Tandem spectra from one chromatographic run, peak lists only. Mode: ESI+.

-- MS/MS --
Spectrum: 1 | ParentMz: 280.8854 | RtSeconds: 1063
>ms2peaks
135.945 26.9
136.953 73.6
149.023 100.0
153.956 48.4
177.983 32.3
178.988 21.0
179.001 42.8
226.899 16.7
238.057 20.6
279.097 76.5

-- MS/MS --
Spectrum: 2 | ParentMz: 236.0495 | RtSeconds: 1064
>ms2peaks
125.003 32.0
135.944 31.2
136.954 29.5
153.954 38.5
158.972 29.9
159.979 22.9
176.987 100.0
194.991 56.5
195.011 40.6
195.027 43.0

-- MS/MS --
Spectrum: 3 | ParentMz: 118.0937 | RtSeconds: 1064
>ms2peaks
72.940 44.4
87.000 62.9
89.936 48.1
106.947 51.8
107.018 44.4
113.966 100.0
115.941 37.0
115.954 38.9
115.982 51.8
116.141 22.2

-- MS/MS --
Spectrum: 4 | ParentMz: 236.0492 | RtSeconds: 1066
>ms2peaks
97.009 11.7
108.957 12.9
132.995 17.1
136.958 12.0
153.955 12.4
158.973 13.1
162.958 14.5
176.986 100.0
191.004 17.3
194.994 25.8

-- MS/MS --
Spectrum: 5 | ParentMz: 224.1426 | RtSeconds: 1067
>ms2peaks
79.054 7.7
91.054 68.0
92.058 16.8
92.063 16.0
93.070 57.8
121.063 35.8
121.089 8.3
140.018 9.4
165.054 100.0
166.058 11.5

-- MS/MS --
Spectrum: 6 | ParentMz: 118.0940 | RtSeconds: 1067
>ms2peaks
72.895 17.6
89.940 64.7
95.951 67.6
96.012 100.0
111.985 70.6
112.022 23.5
112.137 50.0
114.966 67.6
115.979 85.3

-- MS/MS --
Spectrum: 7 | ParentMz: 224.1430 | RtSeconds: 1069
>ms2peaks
91.056 23.5
91.065 8.0
93.071 54.2
103.066 8.8
121.066 42.9
121.089 8.8
129.996 9.9
165.055 100.0
178.968 8.5
221.898 8.3

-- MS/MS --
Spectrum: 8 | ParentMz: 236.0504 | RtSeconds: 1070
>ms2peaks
136.957 9.0
152.995 14.6
153.953 18.8
158.973 18.1
162.968 13.9
164.982 8.3
176.985 100.0
177.037 12.2
194.995 13.4
219.030 10.0

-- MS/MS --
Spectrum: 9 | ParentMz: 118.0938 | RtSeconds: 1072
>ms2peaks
87.003 65.1
90.901 47.6
90.945 52.4
90.952 54.0
99.946 46.0
105.036 100.0
113.966 76.2

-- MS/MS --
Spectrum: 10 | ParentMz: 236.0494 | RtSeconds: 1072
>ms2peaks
105.027 11.2
125.003 29.9
153.956 25.4
166.044 12.7
175.020 23.9
176.983 100.0
177.979 17.2
178.982 14.2
188.922 14.5
200.002 16.0

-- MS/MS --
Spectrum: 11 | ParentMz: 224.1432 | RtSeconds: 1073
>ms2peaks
91.055 87.7
93.070 58.0
93.080 23.0
119.045 24.2
119.059 22.3
121.065 100.0
129.925 12.6
165.054 85.1
165.078 17.1
224.139 16.0

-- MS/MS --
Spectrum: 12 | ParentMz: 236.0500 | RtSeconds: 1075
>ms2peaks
106.992 12.9
125.005 19.9
136.949 12.4
148.993 20.4
153.955 14.5
175.017 24.5
176.984 100.0
177.000 15.1
177.028 10.2
194.993 21.8

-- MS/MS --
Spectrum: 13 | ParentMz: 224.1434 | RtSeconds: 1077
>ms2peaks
79.054 13.5
91.053 39.3
92.057 16.2
93.069 31.8
93.075 28.4
93.078 15.6
119.046 18.6
121.065 37.7
165.055 100.0
169.034 12.5

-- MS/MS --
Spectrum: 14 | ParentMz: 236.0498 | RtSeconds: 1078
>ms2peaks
125.002 58.3
144.097 15.9
148.987 17.2
151.018 15.0
153.005 15.0
153.955 24.5
154.962 23.2
162.970 21.5
176.970 21.9
176.986 100.0

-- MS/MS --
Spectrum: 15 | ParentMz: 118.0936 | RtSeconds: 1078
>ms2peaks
88.123 20.0
92.046 40.0
105.036 36.0
105.047 70.0
112.980 52.0
113.919 48.0
113.963 100.0
113.978 58.0

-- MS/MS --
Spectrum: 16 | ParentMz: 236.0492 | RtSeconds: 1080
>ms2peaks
106.993 21.9
125.004 100.0
135.968 29.0
136.955 37.2
158.985 27.9
161.983 28.4
176.978 64.5
176.986 66.7
177.972 26.8
199.999 26.8

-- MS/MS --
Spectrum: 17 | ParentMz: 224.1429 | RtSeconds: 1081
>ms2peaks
80.056 7.0
91.055 19.8
91.064 10.1
93.071 61.8
95.047 7.0
97.064 7.5
121.066 28.3
163.041 9.9
165.054 100.0
166.057 16.9

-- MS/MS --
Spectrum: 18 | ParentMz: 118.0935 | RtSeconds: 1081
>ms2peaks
76.934 69.7
86.998 54.6
89.942 42.4
97.118 63.6
99.944 39.4
102.948 53.0
106.942 48.5
111.985 37.9
114.044 100.0
114.052 62.1

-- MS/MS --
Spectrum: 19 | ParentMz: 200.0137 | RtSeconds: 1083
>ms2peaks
90.948 19.6
113.963 40.5
131.973 26.4
136.956 40.5
148.978 24.5
159.969 100.0
176.991 39.9
177.980 39.3
178.984 22.1
182.998 30.1

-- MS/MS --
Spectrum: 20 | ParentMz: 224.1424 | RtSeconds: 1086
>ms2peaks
78.045 16.5
91.052 100.0
92.061 29.3
93.071 89.5
119.047 25.7
135.047 17.4
149.024 17.4
165.054 97.7
166.059 40.8
166.083 15.1

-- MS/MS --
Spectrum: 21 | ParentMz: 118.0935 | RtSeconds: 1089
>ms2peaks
72.936 73.4
98.039 100.0
106.945 70.0
113.965 66.7
116.060 73.4

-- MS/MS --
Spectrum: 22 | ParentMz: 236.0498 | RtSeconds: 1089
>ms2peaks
97.009 8.7
106.991 23.5
125.004 26.6
125.012 17.1
135.970 21.7
141.070 8.7
143.010 9.0
158.975 18.4
176.983 100.0
231.989 9.0

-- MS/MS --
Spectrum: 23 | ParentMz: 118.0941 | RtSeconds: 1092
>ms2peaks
105.036 61.8
113.964 100.0
115.010 58.2
115.969 38.2

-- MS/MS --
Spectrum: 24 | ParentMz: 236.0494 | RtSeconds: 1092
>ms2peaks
107.974 14.8
125.001 54.9
136.955 17.7
158.973 10.6
175.023 14.3
176.984 100.0
184.931 12.6
190.963 10.4
193.029 16.8
194.999 14.8

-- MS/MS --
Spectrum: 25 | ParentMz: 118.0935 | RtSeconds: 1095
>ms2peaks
73.949 12.5
76.021 14.6
107.951 100.0
110.035 60.5
115.013 45.8

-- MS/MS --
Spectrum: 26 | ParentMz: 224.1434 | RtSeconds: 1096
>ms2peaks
91.055 46.1
93.069 49.5
93.075 38.3
120.053 40.6
121.064 91.7
155.974 18.9
159.972 28.3
165.054 100.0
165.073 21.1
166.057 33.3

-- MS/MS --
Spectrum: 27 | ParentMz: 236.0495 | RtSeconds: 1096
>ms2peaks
100.969 15.9
114.981 19.5
125.006 53.4
135.943 14.8
153.000 31.8
158.965 22.4
158.973 17.0
176.985 100.0
210.039 13.0
219.032 17.3

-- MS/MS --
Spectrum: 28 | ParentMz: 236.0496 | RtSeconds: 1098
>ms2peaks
102.946 40.7
113.060 23.3
125.004 100.0
135.945 34.7
136.953 42.7
148.973 26.0
152.998 22.0
153.953 38.7
160.963 37.3
176.982 96.0

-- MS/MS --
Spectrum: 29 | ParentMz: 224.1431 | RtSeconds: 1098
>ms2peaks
88.937 8.4
91.053 37.4
93.070 49.4
93.079 14.0
95.049 17.4
119.995 9.5
121.064 13.8
122.071 8.4
165.053 100.0
166.049 10.1

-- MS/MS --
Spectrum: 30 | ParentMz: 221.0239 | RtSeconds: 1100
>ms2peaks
91.058 29.7
118.944 28.5
135.043 24.4
135.942 100.0
136.954 92.4
153.957 31.4
153.966 27.9
159.967 23.3
196.004 45.3
197.009 28.5

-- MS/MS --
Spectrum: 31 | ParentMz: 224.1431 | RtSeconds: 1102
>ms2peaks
87.039 8.7
91.054 100.0
93.070 24.7
93.083 14.8
120.062 16.9
121.067 27.0
126.008 8.7
135.975 9.6
165.052 78.5
194.997 9.0

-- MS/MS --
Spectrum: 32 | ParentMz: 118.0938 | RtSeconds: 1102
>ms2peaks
100.064 36.4
106.942 100.0
111.970 84.8

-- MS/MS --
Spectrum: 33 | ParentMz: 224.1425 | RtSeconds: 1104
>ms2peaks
91.054 65.0
91.065 19.4
107.046 13.1
119.050 15.9
121.067 59.0
153.002 12.7
165.056 100.0
166.093 12.4
177.105 11.3
219.898 13.1

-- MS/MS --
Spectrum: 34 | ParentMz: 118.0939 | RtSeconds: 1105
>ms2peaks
109.136 31.0
113.977 82.8
114.040 93.1
114.976 100.0

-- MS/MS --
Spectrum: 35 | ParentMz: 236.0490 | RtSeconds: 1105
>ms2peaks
90.949 27.8
125.023 26.1
132.997 44.3
135.968 100.0
136.975 26.1
176.984 87.8
176.994 47.8
193.029 30.4
194.036 30.4
194.992 70.5

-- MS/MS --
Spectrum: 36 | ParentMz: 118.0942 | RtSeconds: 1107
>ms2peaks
76.939 54.5
96.020 50.0
103.055 37.9
111.967 30.3
113.966 100.0

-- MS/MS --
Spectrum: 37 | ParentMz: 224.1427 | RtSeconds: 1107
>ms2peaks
91.054 100.0
92.064 46.2
93.072 62.1
94.071 28.3
119.051 33.8
121.065 80.0
165.026 24.8
165.055 88.3
173.996 25.5
176.982 33.8

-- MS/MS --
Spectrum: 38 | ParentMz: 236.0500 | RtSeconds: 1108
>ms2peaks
97.006 29.8
106.992 53.9
125.001 78.0
131.973 31.9
132.995 39.3
136.954 38.2
158.972 29.8
176.984 100.0
177.010 32.5
194.997 25.1

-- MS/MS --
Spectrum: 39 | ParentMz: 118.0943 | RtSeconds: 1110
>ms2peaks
72.941 44.9
88.036 40.8
99.964 18.4
105.058 87.8
105.072 18.4
105.115 24.5
106.986 16.3
111.949 44.9
113.968 100.0

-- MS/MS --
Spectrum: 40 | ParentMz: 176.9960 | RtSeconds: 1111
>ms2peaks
114.982 18.0
118.082 25.8
125.010 16.4
132.995 21.9
133.097 20.3
137.014 20.3
137.041 100.0
149.030 26.6
153.992 19.5
158.978 24.2

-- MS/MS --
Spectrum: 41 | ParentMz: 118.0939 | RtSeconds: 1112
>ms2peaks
87.007 100.0
100.019 34.5
105.118 11.5
108.038 39.1
111.985 29.9
113.966 46.0

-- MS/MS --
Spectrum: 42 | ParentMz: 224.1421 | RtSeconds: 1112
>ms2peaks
79.057 18.2
91.054 31.0
92.055 13.7
93.073 27.8
103.046 8.8
121.065 22.5
148.984 8.8
165.045 25.0
165.054 100.0
166.054 11.5

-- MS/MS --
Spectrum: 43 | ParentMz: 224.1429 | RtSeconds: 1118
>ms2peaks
77.040 9.1
91.054 22.4
93.068 79.8
94.050 8.8
121.065 47.0
142.980 8.8
165.055 100.0
165.079 8.8
179.973 9.4
181.032 8.8

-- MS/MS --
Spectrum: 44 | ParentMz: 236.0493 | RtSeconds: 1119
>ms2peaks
90.950 20.4
106.992 20.8
125.004 51.6
132.998 20.8
136.952 20.8
152.999 36.0
153.956 23.2
176.985 100.0
193.034 32.8
194.995 33.2

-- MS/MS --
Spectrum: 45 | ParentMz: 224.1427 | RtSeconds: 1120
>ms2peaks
91.053 18.2
91.065 9.9
92.056 11.7
93.070 36.6
103.058 9.5
119.044 13.7
121.066 12.2
165.055 100.0
180.183 9.9
222.111 10.4

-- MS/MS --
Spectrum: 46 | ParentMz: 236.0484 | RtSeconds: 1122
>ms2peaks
116.960 23.4
125.003 82.3
139.016 24.8
139.041 29.1
153.957 24.8
157.006 24.1
176.987 100.0
193.035 38.3
200.000 35.4
209.992 24.8

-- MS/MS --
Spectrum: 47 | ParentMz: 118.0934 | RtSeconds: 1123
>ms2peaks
105.036 37.1
111.978 100.0
114.044 85.7

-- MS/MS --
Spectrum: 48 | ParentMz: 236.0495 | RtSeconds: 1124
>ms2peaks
125.004 79.2
131.976 17.3
136.955 17.3
148.989 25.4
158.975 38.2
175.022 56.1
176.984 100.0
193.030 86.7
194.992 30.6
199.998 18.5

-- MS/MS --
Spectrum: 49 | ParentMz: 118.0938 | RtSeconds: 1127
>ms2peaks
84.090 15.0
98.979 75.0
99.946 47.5
100.042 80.0
105.055 100.0
108.038 77.5
113.968 65.0

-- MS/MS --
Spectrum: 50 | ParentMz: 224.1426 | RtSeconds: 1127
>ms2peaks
91.055 26.7
92.064 12.8
93.069 64.0
107.050 15.7
121.065 25.3
136.052 9.6
153.980 8.5
165.056 100.0
166.057 10.7
200.989 8.8

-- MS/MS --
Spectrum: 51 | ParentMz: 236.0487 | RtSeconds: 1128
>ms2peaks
117.957 47.8
125.000 90.4
135.947 42.6
158.973 72.2
159.971 34.8
175.018 72.2
176.986 100.0
177.991 46.9
193.032 46.9
194.992 32.2

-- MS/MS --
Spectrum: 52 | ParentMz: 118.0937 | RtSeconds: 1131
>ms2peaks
73.937 55.3
87.002 100.0
89.861 25.5
90.949 51.0
98.982 44.7
106.948 46.8
106.966 21.3
115.943 57.4

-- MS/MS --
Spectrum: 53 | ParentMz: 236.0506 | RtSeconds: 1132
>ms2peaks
125.003 75.8
135.974 34.7
148.990 38.9
165.992 27.4
175.020 39.5
176.986 100.0
177.986 24.7
193.024 57.9
194.996 26.8
196.001 26.3

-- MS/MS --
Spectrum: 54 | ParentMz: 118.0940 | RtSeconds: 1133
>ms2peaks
87.010 56.5
90.946 34.8
96.008 82.6
99.043 100.0
113.978 67.4
115.053 60.9

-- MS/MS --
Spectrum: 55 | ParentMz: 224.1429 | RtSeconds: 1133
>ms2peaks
91.054 40.3
92.056 13.0
93.072 15.5
119.047 22.2
121.064 16.9
135.036 7.7
165.055 100.0
165.078 10.4
171.018 7.7
184.935 8.2

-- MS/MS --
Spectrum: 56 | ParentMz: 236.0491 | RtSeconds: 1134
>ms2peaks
77.036 40.4
97.006 39.7
106.992 37.7
125.003 65.8
135.972 52.1
148.990 58.9
175.018 45.2
176.984 100.0
193.024 58.9
194.992 31.5

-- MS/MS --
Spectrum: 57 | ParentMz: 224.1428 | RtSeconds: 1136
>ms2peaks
91.055 30.6
93.070 47.7
94.075 12.1
119.045 23.7
120.050 10.1
121.064 54.1
151.086 9.0
165.055 100.0
166.058 9.2
176.977 9.0

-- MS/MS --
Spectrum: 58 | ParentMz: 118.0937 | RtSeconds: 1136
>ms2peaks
83.018 13.3
96.104 100.0
102.047 57.8
102.086 46.7
103.047 42.2
106.943 57.8
111.985 48.9

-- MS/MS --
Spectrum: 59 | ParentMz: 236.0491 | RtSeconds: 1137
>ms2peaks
106.988 38.6
125.003 100.0
135.944 32.0
152.999 34.0
175.018 58.8
176.986 100.0
179.001 36.6
191.031 33.3
193.026 44.4
194.996 62.7

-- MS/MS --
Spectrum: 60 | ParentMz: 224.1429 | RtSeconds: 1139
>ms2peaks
91.053 92.9
93.070 29.6
119.049 19.4
121.065 79.8
140.997 11.1
154.064 13.0
163.032 14.2
165.056 100.0
166.081 14.2
224.139 23.3

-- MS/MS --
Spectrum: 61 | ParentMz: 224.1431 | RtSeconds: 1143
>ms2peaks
91.054 77.5
91.063 22.8
93.070 67.4
97.008 10.7
103.054 24.5
119.047 20.1
121.068 20.5
149.019 12.8
165.054 100.0
196.972 13.8

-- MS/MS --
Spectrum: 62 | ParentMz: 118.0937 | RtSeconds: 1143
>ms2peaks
90.946 85.7
96.059 42.9
112.050 100.0

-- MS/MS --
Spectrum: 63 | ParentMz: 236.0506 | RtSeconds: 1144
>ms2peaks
106.990 44.3
117.964 22.1
125.001 100.0
132.998 31.1
136.947 30.6
148.989 23.0
153.954 24.3
176.984 63.4
193.027 39.2
200.001 24.3

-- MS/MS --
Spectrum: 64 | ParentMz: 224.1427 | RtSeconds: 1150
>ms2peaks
91.055 100.0
93.070 69.0
94.075 13.2
119.044 26.4
121.065 21.5
163.040 12.4
165.052 94.6
166.057 16.1
174.999 12.8
175.993 15.3

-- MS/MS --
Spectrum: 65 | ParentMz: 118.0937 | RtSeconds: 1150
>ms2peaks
73.929 54.3
88.926 65.7
96.035 97.1
97.058 22.9
111.985 100.0
114.044 85.7

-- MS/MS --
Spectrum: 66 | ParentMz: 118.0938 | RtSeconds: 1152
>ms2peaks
72.016 36.8
92.040 31.6
93.921 21.0
108.037 100.0
108.128 94.7
113.977 89.5

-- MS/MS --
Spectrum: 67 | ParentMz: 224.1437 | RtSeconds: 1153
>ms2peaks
79.057 11.1
91.054 39.1
91.066 34.4
93.069 92.1
120.050 13.8
121.066 57.3
122.036 13.0
149.027 11.5
165.056 100.0
165.069 52.2

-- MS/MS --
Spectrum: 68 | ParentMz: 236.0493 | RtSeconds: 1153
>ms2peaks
106.993 21.6
124.999 60.8
133.011 24.7
134.992 17.6
148.013 21.1
153.957 20.7
175.020 22.0
176.986 100.0
177.985 31.3
193.028 93.0

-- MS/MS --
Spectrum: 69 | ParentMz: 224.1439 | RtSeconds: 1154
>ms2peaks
91.056 39.3
93.070 9.4
93.084 18.9
105.047 9.4
105.071 10.1
121.052 9.1
121.064 62.6
151.086 10.4
165.056 100.0
222.116 15.1

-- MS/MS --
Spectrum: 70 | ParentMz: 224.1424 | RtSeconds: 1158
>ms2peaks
91.055 68.1
91.065 14.6
91.078 15.4
93.069 77.3
117.068 13.8
119.048 28.1
121.064 46.9
165.056 100.0
166.060 21.9
178.984 12.7

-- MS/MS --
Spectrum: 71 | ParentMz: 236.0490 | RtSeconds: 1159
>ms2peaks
106.992 25.2
125.002 77.6
136.969 23.3
151.005 26.2
153.001 26.2
175.020 62.4
176.986 100.0
190.958 40.0
193.029 56.7
200.006 22.4

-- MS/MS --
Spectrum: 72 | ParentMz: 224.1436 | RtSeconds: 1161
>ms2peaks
79.054 25.5
91.053 68.3
93.065 28.6
121.065 73.4
122.069 25.0
132.984 18.9
138.987 15.8
151.953 15.8
165.054 100.0
165.065 22.4

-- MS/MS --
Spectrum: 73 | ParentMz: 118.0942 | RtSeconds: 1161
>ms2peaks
72.936 43.2
86.103 68.2
105.036 100.0
113.998 22.7
114.044 88.7

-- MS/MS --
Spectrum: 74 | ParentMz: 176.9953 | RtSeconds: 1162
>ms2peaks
92.900 28.3
97.006 50.4
114.985 49.6
125.003 72.6
125.015 24.8
137.039 100.0
142.975 20.3
148.993 19.5
157.997 21.2
158.080 24.8

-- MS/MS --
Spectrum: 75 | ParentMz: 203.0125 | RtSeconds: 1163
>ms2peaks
84.958 53.0
105.933 25.6
118.940 72.7
142.993 26.5
150.967 40.2
151.941 30.8
153.956 38.5
154.132 30.8
159.969 100.0
167.004 25.6

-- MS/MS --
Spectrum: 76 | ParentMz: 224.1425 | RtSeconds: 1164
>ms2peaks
84.961 10.3
91.053 53.9
93.072 39.4
95.049 10.9
105.044 10.6
117.068 11.5
118.042 9.9
121.067 33.0
164.906 11.2
165.054 100.0

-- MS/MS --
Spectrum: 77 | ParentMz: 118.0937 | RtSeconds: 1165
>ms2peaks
82.014 18.7
96.033 87.5
105.041 75.0
113.962 65.6
114.052 100.0

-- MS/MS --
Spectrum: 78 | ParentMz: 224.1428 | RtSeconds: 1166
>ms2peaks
91.054 55.5
93.070 100.0
103.059 45.8
120.030 14.6
121.029 16.6
121.063 24.3
165.053 73.7
165.078 15.0
166.058 16.2
215.986 13.4

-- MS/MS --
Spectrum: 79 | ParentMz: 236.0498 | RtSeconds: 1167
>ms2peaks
97.006 33.0
107.000 32.2
125.002 66.1
135.972 32.2
136.954 50.0
158.980 39.3
165.991 32.2
176.981 100.0
193.027 80.4
194.997 47.3

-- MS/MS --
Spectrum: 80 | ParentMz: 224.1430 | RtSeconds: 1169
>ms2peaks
82.037 13.7
91.055 100.0
92.059 11.2
93.070 72.3
119.047 15.1
121.065 66.7
149.019 12.3
165.055 65.6
166.059 18.6
178.976 12.6

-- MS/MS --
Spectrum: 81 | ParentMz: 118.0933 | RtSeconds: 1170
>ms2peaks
103.022 63.9
103.950 41.7
105.036 72.2
108.053 100.0
110.000 80.5
113.965 52.8

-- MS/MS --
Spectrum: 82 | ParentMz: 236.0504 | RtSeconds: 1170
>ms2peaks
84.965 22.5
106.992 35.6
119.948 23.8
125.003 100.0
136.954 78.1
136.969 36.3
175.020 77.5
176.984 72.5
217.047 22.5
226.892 22.5

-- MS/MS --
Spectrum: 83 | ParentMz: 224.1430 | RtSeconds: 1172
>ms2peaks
91.037 14.7
91.055 91.7
93.068 58.5
95.047 13.5
103.056 24.3
119.049 24.7
121.064 55.0
122.073 15.1
165.055 100.0
166.056 19.5

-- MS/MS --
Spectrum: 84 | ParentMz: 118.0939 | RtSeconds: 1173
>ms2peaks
81.061 18.8
90.948 62.5
105.040 87.5
107.065 37.5
108.037 100.0
113.967 90.6

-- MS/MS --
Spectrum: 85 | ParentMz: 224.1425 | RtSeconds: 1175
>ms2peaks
91.054 31.0
93.069 37.1
94.068 11.7
103.053 19.0
121.063 10.7
156.966 8.8
165.056 100.0
166.055 20.5
178.125 8.8
224.143 18.3

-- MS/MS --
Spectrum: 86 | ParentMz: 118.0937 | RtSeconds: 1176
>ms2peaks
71.426 11.1
106.940 94.4
113.964 100.0

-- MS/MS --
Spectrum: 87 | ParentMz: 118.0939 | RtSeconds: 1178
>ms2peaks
72.937 50.0
97.966 35.5
113.968 100.0
114.098 27.4

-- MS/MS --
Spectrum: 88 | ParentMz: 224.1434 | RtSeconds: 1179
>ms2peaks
79.054 10.1
91.052 46.3
92.064 8.2
93.070 62.1
103.054 10.3
119.047 12.1
121.063 43.6
161.970 7.2
165.055 100.0
200.980 6.6

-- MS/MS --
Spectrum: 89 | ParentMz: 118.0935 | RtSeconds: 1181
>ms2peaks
72.936 64.3
77.403 16.7
95.512 100.0
115.053 54.8

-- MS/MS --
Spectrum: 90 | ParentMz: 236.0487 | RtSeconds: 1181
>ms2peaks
106.990 69.4
125.003 100.0
134.985 31.8
152.997 33.1
153.956 31.2
165.030 33.1
175.018 51.0
176.986 88.5
193.026 63.0
207.115 36.9

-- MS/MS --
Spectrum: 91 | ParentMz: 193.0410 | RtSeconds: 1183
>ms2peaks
86.058 19.6
107.049 48.2
110.070 14.9
117.968 16.7
135.044 100.0
135.077 17.3
136.056 16.7
138.068 16.7
163.989 16.1
167.030 17.9

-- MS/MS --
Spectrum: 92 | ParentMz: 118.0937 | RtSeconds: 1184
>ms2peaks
92.415 15.0
92.423 10.0
96.011 55.0
96.338 20.0
102.820 15.0
105.035 100.0

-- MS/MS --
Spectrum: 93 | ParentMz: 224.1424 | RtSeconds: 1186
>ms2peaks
91.055 61.8
92.066 9.5
93.070 39.6
93.079 16.7
119.048 10.1
121.066 40.6
121.075 9.3
165.056 100.0
178.122 9.1
224.144 7.8

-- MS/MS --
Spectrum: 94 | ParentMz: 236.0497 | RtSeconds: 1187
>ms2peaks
93.012 11.4
106.993 27.1
125.002 34.9
160.961 11.4
175.017 25.6
175.027 17.1
176.984 100.0
193.026 49.5
193.993 11.7
194.995 32.4

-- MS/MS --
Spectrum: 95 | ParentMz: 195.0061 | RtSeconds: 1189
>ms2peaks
89.057 28.3
107.048 54.3
121.953 24.4
125.003 18.1
135.044 100.0
136.054 19.7
138.066 44.1
155.004 22.8
172.951 24.4
176.053 24.4

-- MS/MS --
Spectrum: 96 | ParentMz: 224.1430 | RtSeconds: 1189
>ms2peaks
91.054 69.1
93.070 44.8
103.054 18.8
121.063 37.7
132.963 16.2
149.025 13.0
165.055 100.0
165.068 28.6
201.004 10.4
206.115 11.0

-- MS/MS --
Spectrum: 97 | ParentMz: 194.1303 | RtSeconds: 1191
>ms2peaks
89.940 11.7
119.084 9.9
124.974 13.1
124.999 13.1
135.043 100.0
136.044 46.0
138.059 13.1
167.973 16.0
175.033 14.1
194.128 8.5

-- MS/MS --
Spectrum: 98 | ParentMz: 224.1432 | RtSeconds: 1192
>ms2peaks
79.054 34.1
91.053 67.1
92.056 20.6
93.070 96.1
102.990 13.5
121.065 65.9
129.988 13.9
156.155 13.9
165.055 100.0
206.168 13.1

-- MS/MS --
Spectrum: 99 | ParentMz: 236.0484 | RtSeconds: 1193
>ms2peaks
106.991 29.0
125.002 82.6
134.986 34.8
135.947 48.4
152.994 43.2
167.051 31.6
175.016 34.8
176.984 100.0
193.027 40.6
195.013 22.6

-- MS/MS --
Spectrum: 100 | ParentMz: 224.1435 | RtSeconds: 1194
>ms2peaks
91.054 100.0
92.059 17.0
93.071 66.8
103.053 35.2
120.058 15.4
121.067 22.1
141.056 13.4
151.998 12.6
165.053 96.8
191.058 15.4

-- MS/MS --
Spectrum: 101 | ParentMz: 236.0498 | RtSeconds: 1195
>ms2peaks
101.057 14.3
106.991 37.0
125.004 53.5
152.995 48.7
175.017 44.3
176.985 100.0
177.027 17.8
193.028 42.6
194.029 14.3
224.927 14.3

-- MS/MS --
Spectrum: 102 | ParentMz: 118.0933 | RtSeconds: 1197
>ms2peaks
75.084 23.1
115.054 100.0

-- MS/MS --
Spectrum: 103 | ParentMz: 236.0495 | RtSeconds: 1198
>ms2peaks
78.998 15.0
97.008 20.6
105.956 18.2
106.992 15.0
118.939 15.0
125.000 100.0
153.975 15.9
176.983 92.5
177.009 16.4
193.029 18.7

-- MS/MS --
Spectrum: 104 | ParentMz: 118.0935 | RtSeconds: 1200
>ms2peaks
72.928 24.0
90.949 100.0
112.043 28.0

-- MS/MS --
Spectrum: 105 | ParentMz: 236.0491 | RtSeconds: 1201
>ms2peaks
97.008 78.6
124.998 50.3
135.969 55.2
136.949 33.8
148.017 24.8
153.005 51.0
174.971 34.5
176.986 93.8
193.028 100.0
194.030 37.9

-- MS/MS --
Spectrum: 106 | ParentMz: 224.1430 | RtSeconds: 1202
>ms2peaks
91.053 20.3
91.066 9.5
93.071 35.4
103.056 12.7
119.050 29.3
120.057 12.3
121.064 37.7
152.020 7.3
165.055 100.0
178.130 12.1

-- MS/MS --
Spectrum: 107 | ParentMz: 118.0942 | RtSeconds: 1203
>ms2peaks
78.089 21.4
90.946 96.4
99.972 64.3
118.097 100.0

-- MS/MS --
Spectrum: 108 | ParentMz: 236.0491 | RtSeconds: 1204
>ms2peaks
97.008 29.9
118.939 17.9
125.003 100.0
135.945 31.3
135.968 15.9
152.995 75.6
176.985 73.6
176.998 22.4
194.999 30.3
197.010 30.3

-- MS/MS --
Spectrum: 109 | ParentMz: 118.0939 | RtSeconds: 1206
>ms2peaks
70.890 30.4
102.946 95.7
111.985 100.0

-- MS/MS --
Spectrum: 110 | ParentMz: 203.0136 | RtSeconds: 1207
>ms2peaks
84.959 34.4
106.934 30.5
113.965 25.2
118.941 25.2
130.978 31.3
131.974 34.4
132.998 24.4
136.954 100.0
148.988 26.7
159.969 38.2

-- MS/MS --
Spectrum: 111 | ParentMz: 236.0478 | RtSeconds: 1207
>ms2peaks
78.999 23.4
106.990 77.9
118.947 22.1
125.001 100.0
136.950 22.7
152.998 64.9
176.983 74.7
190.999 21.4
193.025 75.3
208.929 26.0
